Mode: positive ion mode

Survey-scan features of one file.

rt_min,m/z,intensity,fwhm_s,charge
3.19,477.306,5.8e3,3,-
3.20,581.325,9.1e3,2,2
3.20,608.624,4.2e3,2,-
3.21,503.787,1.3e4,2,-
3.21,503.537,1.3e4,2,2
3.21,671.046,6.0e3,3,1
3.21,671.373,5.2e3,2,-
3.21,626.861,4.2e3,2,2
3.21,489.531,4.1e3,2,-
3.22,236.999,5.5e3,14,-
3.23,576.325,1.7e4,2,-
3.23,576.070,1.3e4,3,2
3.23,791.669,6.5e3,2,-
3.24,431.709,1.3e4,2,2
3.24,689.902,8.8e3,2,2
3.24,791.419,8.3e3,2,2
3.24,633.544,8.0e3,2,-
3.24,791.679,6.2e3,3,-
3.24,767.755,4.6e3,3,3
3.24,126.991,4.1e3,8,-
3.24,576.076,9.5e3,3,2
3.24,466.267,6.5e3,2,2
3.24,218.151,5.1e3,27,-
3.25,273.955,4.2e3,8,-
3.25,645.603,4.1e3,2,-
3.25,645.342,4.1e3,3,2
3.26,633.340,1.8e4,3,2
3.26,641.324,1.6e4,2,2
3.26,563.810,5.3e3,2,2
3.26,259.199,2.0e4,3,1
3.26,427.884,1.9e4,2,3
3.26,347.087,1.8e4,2,1
3.27,203.063,1.0e4,4,1
3.27,548.261,5.4e3,2,2
3.27,718.027,1.6e4,2,3
3.27,177.953,6.0e3,9,-
3.28,676.597,7.8e3,2,-
3.28,676.348,5.6e3,3,2
3.28,548.510,4.8e3,2,2
3.28,553.780,7.8e3,3,2
3.28,553.531,6.6e3,3,2
3.29,256.168,4.5e3,2,-
3.30,299.109,2.9e4,2,1
3.30,471.942,5.9e3,2,3
3.30,550.628,5.3e3,2,3
3.30,315.077,4.2e3,3,-
3.31,406.654,3.2e4,2,2
3.31,156.041,1.0e4,262,-
3.31,741.707,9.3e3,2,3
3.31,774.349,8.0e3,2,1
3.31,425.625,9.0e3,2,2
3.31,645.661,6.9e3,2,3
3.31,398.664,5.0e3,2,2
3.31,643.252,4.3e3,2,-
3.31,566.268,4.2e3,2,-
3.32,819.153,1.6e4,3,-
3.32,666.853,7.7e3,3,2
3.32,725.020,7.1e3,3,-
3.32,575.991,5.8e3,2,-
3.32,557.311,4.3e3,3,-
3.32,819.049,1.8e4,3,-
3.32,744.682,1.4e4,4,-
3.32,744.865,1.3e4,3,-
3.32,909.830,9.5e3,4,3
3.32,909.938,9.4e3,4,-
3.32,869.814,6.4e3,2,-
3.32,745.051,6.2e3,3,-
3.32,236.999,5.1e3,9,-
3.32,725.177,4.5e3,3,-
3.32,724.854,4.4e3,2,-
3.33,650.981,1.8e4,2,-
3.33,591.645,1.3e4,2,3
3.33,910.052,9.9e3,4,-
3.33,819.355,8.8e3,3,-
3.33,743.391,6.9e3,2,3
3.33,910.276,6.4e3,4,-
3.33,849.762,5.9e3,4,-
3.33,910.388,5.4e3,3,-
3.33,177.951,4.9e3,5,-
3.33,769.523,2.1e4,3,-
3.33,185.114,1.4e4,3,-
3.34,705.395,2.5e4,4,-
3.34,651.133,1.5e4,2,-
3.34,611.977,9.4e3,2,3
3.34,689.020,7.7e3,2,3
3.34,849.869,5.6e3,2,-
3.34,604.295,4.2e3,3,3
3.34,850.066,4.6e3,5,-
3.34,762.380,4.5e3,2,2
3.35,858.210,6.9e3,2,-
3.35,858.408,6.3e3,2,-
3.35,603.288,6.1e3,2,3
3.35,715.344,5.3e3,3,3
3.35,715.516,5.2e3,2,3
3.35,858.814,4.4e3,2,-
3.35,846.069,3.3e4,5,-
3.35,846.170,3.2e4,4,-
3.35,240.150,1.8e4,2,1
3.35,846.373,1.7e4,5,-
3.35,279.092,8.2e3,7,-
3.35,769.795,5.8e3,2,-
3.35,849.958,5.2e3,4,-
3.35,870.430,4.3e3,2,2
3.36,769.431,3.1e4,3,-
3.36,846.270,2.4e4,5,-
3.36,939.851,2.0e4,5,3
3.36,939.741,1.5e4,4,3
3.36,846.471,1.1e4,5,-
3.36,832.596,8.7e3,2,1
3.36,832.799,8.7e3,2,-
3.36,832.998,8.2e3,2,-
3.36,370.503,7.7e3,2,3
3.36,833.198,5.8e3,2,-
3.36,944.173,4.3e3,3,-
3.36,555.255,4.2e3,2,2
3.36,257.975,4.2e3,4,-
3.36,939.961,2.2e4,5,-
3.36,846.571,7.3e3,5,-
3.36,694.000,5.0e3,3,3
3.37,940.295,1.2e4,5,-
3.37,594.295,5.7e3,3,-
3.37,942.396,1.4e4,2,2
3.37,594.551,6.8e3,2,2
3.37,474.866,5.4e3,2,-
3.37,692.817,5.2e3,2,-
3.37,594.805,4.6e3,3,-
3.37,481.191,4.2e3,2,-
3.37,944.400,4.1e3,5,-
3.38,641.249,7.3e3,2,3
3.38,998.687,8.2e3,3,-
3.38,998.815,7.7e3,5,-
3.38,998.939,6.1e3,5,-
3.39,727.168,8.3e3,2,-
3.39,726.664,5.5e3,3,1
3.39,692.300,5.3e3,2,-
3.39,655.955,1.3e4,2,-
3.39,922.620,1.3e4,3,-
3.39,830.459,1.3e4,4,-
3.39,656.154,1.2e4,3,-
3.39,922.506,1.1e4,4,-
3.39,819.692,1.1e4,2,2
3.39,830.661,9.4e3,3,-
3.39,726.917,9.1e3,2,-
3.39,656.356,7.5e3,2,-
3.39,819.440,7.4e3,3,2
3.39,655.756,7.1e3,3,1
3.40,830.355,1.3e4,4,-
3.40,922.397,1.0e4,2,3
3.40,755.331,6.3e3,2,-
3.41,427.677,1.0e4,2,-
3.41,922.843,5.8e3,3,-
3.41,584.352,4.6e3,2,3
3.41,428.184,4.1e3,2,-
3.42,654.344,7.1e3,3,-
3.42,654.145,5.9e3,2,-
3.42,771.995,4.3e3,2,-
3.43,203.063,1.3e4,3,1
3.43,388.193,1.1e4,2,2
3.43,805.587,2.0e4,2,-
3.43,272.936,7.1e3,8,-
3.43,813.177,5.3e3,2,-
3.43,812.781,5.2e3,2,-
3.43,237.002,5.1e3,6,-
3.43,760.582,4.5e3,14,-
3.44,805.389,2.3e4,3,-
3.44,805.185,1.9e4,2,1
3.44,805.786,1.3e4,2,-
3.44,804.986,9.6e3,2,1
3.44,637.870,5.9e3,2,-
3.44,177.954,5.9e3,26,-
3.44,812.981,5.4e3,2,-
3.45,443.188,4.2e3,2,-
3.46,638.015,1.5e4,2,3
3.47,255.945,1.2e4,30,-
3.47,236.999,5.4e3,12,-
3.47,573.278,8.5e3,2,2
3.47,395.174,8.1e3,2,3
3.47,279.096,7.5e3,2,-
3.47,563.118,6.0e3,2,-
3.47,592.251,5.6e3,2,-
3.47,199.188,4.7e3,156,-
3.47,563.319,4.1e3,1,-
3.48,304.248,8.4e3,2,1
3.49,655.357,4.6e3,2,-
3.49,813.435,4.3e3,3,3
3.49,610.577,4.3e3,2,-
3.50,331.209,8.4e3,4,1
3.50,272.933,7.3e3,4,-
3.51,98.985,4.2e3,3,-
3.52,241.980,2.6e4,2,-
3.52,188.919,1.2e4,1,-
3.52,318.878,1.2e4,2,-
3.52,231.907,8.0e3,38,-
3.52,280.096,6.4e3,2,-
3.52,273.955,6.3e3,7,-
3.52,126.992,4.7e3,11,-
3.52,646.091,4.4e3,2,2
3.53,763.431,6.5e3,2,2
3.54,193.131,5.5e3,3,-
3.54,622.921,4.3e3,2,-
3.54,620.252,4.6e3,2,2
3.55,712.048,2.5e4,2,3
3.55,341.212,2.3e4,2,1
3.55,551.789,6.0e3,2,2
3.55,357.206,1.3e4,2,1
3.55,443.186,6.6e3,2,-
3.55,788.612,4.2e3,2,-
3.56,678.574,3.2e4,2,-
3.56,847.958,2.6e4,2,2
3.56,848.208,2.3e4,2,-
3.56,678.972,1.7e4,2,-
3.56,678.374,1.5e4,3,1
3.56,847.713,1.2e4,2,1
3.56,679.173,9.8e3,3,-
3.56,686.366,9.3e3,2,-
3.56,686.157,7.4e3,2,-
3.56,816.402,7.2e3,2,-
3.56,816.599,7.0e3,2,-
3.56,857.702,5.7e3,2,-
3.56,857.441,5.2e3,2,-
3.56,685.962,4.9e3,2,-
3.56,816.995,4.3e3,2,-
3.56,690.127,4.1e3,2,-
3.56,678.768,2.8e4,3,-
3.56,779.732,2.3e4,2,3
3.56,272.936,7.7e3,18,-
3.56,686.167,7.4e3,3,-
3.56,816.797,6.4e3,2,-
3.56,686.561,6.0e3,2,-
3.56,689.882,5.2e3,2,2
3.56,648.768,4.4e3,2,2
3.57,792.050,5.2e3,2,3
3.57,779.398,2.4e4,2,3
3.57,594.545,8.7e3,2,2
3.57,594.290,7.7e3,2,2
3.59,640.980,4.4e3,2,-
3.59,720.307,4.2e3,2,3
3.60,476.907,2.8e4,2,3
3.60,706.872,2.1e4,2,2
3.60,714.855,1.8e4,2,2
3.60,725.845,5.6e3,2,2
3.60,489.556,5.3e3,2,3
3.60,733.825,4.6e3,2,2
3.60,471.581,4.2e3,2,3
3.61,613.339,1.2e4,3,2
3.61,607.299,6.8e3,3,1
3.61,236.168,5.3e3,5,-
3.61,607.553,1.1e4,3,2
3.61,607.805,9.1e3,2,-
3.61,809.399,4.3e3,2,3
3.62,279.096,7.7e3,3,-
3.62,149.060,1.5e4,2,-
3.62,257.979,4.1e3,7,-
3.63,861.427,2.2e4,2,3
3.63,525.258,8.0e3,2,-
3.63,524.853,7.6e3,3,1
3.63,874.409,5.2e3,2,3
3.63,255.945,1.3e4,11,-
3.63,656.060,1.2e4,2,2
3.63,525.052,1.2e4,2,-
3.63,655.812,8.3e3,3,2
3.63,525.456,5.7e3,3,-
3.64,596.909,6.1e3,2,-
3.64,786.752,5.7e3,3,-
3.64,745.634,5.0e3,2,1
3.64,312.150,4.7e3,2,-
3.64,736.147,2.8e4,2,2
3.64,745.884,8.1e3,2,2
3.64,746.136,7.9e3,2,-
3.64,981.192,5.0e3,2,3
3.64,596.709,4.5e3,2,-
3.65,788.931,1.8e4,2,2
3.65,789.183,1.6e4,3,-
3.65,788.679,9.8e3,2,1
3.65,597.107,5.7e3,3,-
3.65,456.186,5.4e3,2,2
3.65,674.264,5.2e3,2,-
3.65,234.203,4.4e3,3,-
3.66,279.092,8.8e3,11,-
3.66,237.002,5.6e3,7,-
3.67,126.995,4.9e3,4,-
3.67,147.036,4.5e3,58,-
3.68,917.080,5.3e3,3,-
3.68,917.287,4.7e3,3,-
3.68,747.403,4.7e3,2,-
3.68,916.891,4.3e3,2,-
3.68,885.080,2.9e4,2,-
3.68,737.070,2.0e4,3,1
3.68,884.286,1.6e4,2,-
3.68,885.283,1.5e4,2,-
3.68,743.730,1.2e4,2,-
3.68,743.560,1.0e4,2,3
3.68,892.470,9.6e3,2,1
3.68,892.265,9.0e3,3,-
3.68,892.066,6.9e3,2,-
3.68,764.411,6.6e3,3,-
3.68,892.664,5.4e3,3,-
3.68,711.398,5.3e3,2,2
3.68,741.063,5.0e3,2,3
3.68,889.073,4.7e3,3,-
3.68,764.242,4.6e3,2,3
3.68,889.281,4.4e3,2,-
3.68,637.480,4.1e3,3,-
3.69,884.276,1.5e4,2,-
3.69,637.621,4.1e3,2,-
3.69,218.151,5.3e3,38,-
3.69,736.702,4.5e3,2,-
3.70,547.778,4.2e3,2,2
3.71,726.645,5.6e3,2,2
3.71,726.892,5.1e3,3,-
3.73,814.837,1.5e4,2,-
3.73,814.639,1.1e4,2,-
3.73,815.035,1.1e4,2,-
3.73,857.462,6.8e3,2,3
3.73,815.237,6.2e3,2,-
3.73,818.782,5.2e3,1,3
3.74,126.990,4.5e3,6,-
3.74,236.999,5.3e3,5,-
3.75,337.227,1.3e4,2,-
3.76,326.085,6.5e3,2,-
3.76,740.362,5.7e3,3,3
3.76,740.038,4.4e3,2,-
3.76,837.857,9.7e3,2,-
3.76,279.092,7.8e3,4,-
3.76,845.039,4.5e3,2,-
3.77,837.447,1.7e4,3,-
3.77,837.254,1.6e4,2,-
3.77,837.657,1.3e4,2,-
3.77,837.054,6.6e3,2,1
3.77,756.579,4.4e3,2,3
3.77,907.891,4.1e3,3,-
3.77,773.165,2.9e4,2,1
3.77,773.410,2.7e4,3,-
3.77,946.704,1.0e4,2,-
3.77,853.457,8.7e3,3,-
3.77,853.659,7.7e3,2,-
3.77,853.256,7.6e3,2,-
3.77,658.923,7.3e3,3,-
3.77,789.253,6.7e3,3,-
3.77,653.350,6.1e3,2,-
3.77,774.568,6.0e3,2,-
3.77,918.893,6.0e3,3,-
3.77,626.521,5.2e3,3,-
3.77,853.853,4.7e3,2,-
3.77,933.752,4.7e3,3,2
3.78,913.691,3.2e4,2,-
3.78,768.240,2.9e4,3,1
3.78,768.071,2.3e4,2,3
3.78,921.681,2.0e4,2,1
3.78,921.883,1.9e4,2,1
3.78,768.570,1.8e4,3,-
3.78,772.913,1.6e4,2,2
3.78,921.480,1.6e4,3,1
3.78,922.085,1.3e4,2,-
3.78,658.635,1.1e4,2,-
3.78,946.502,1.0e4,2,-
3.78,765.573,1.0e4,2,3
3.78,918.687,9.8e3,2,-
3.78,788.920,9.7e3,3,-
3.78,765.412,8.8e3,2,2
3.78,918.483,8.8e3,2,-
3.78,767.898,8.4e3,3,1
3.78,893.242,8.1e3,3,-
3.78,658.493,7.7e3,2,-
3.78,946.298,7.5e3,2,-
3.78,653.217,7.1e3,3,-
3.78,788.747,7.0e3,3,3
3.78,892.990,6.9e3,3,2
3.78,922.278,6.6e3,2,-
3.78,747.405,6.6e3,2,-
3.78,653.359,6.3e3,2,-
3.78,946.902,6.3e3,2,-
3.78,747.209,6.2e3,3,-
3.78,921.277,6.2e3,3,-
3.78,929.267,5.8e3,2,-
3.78,653.070,5.7e3,2,-
3.78,766.075,4.8e3,2,-
3.78,926.073,4.8e3,2,-
3.78,717.709,4.7e3,2,-
3.78,926.273,4.4e3,2,-
3.78,659.060,4.2e3,2,-
3.78,772.078,4.1e3,3,-
3.78,658.774,1.1e4,3,-
3.78,767.907,9.0e3,3,1
3.78,918.283,5.9e3,3,-
3.78,834.424,5.3e3,2,-
3.78,653.499,4.8e3,2,-
3.78,734.565,4.7e3,7,-
3.78,774.897,4.2e3,2,-
3.79,929.820,5.9e3,2,-
3.79,747.606,4.6e3,3,-
3.79,385.147,2.3e4,2,1
3.80,665.136,4.3e3,2,-
3.80,283.106,3.0e4,3,1
3.80,835.444,5.7e3,3,1
3.80,126.994,4.5e3,9,-
3.81,283.110,3.0e4,3,-
3.82,204.175,4.6e3,2,-
3.82,272.933,7.1e3,2,-
3.82,852.036,6.2e3,2,-
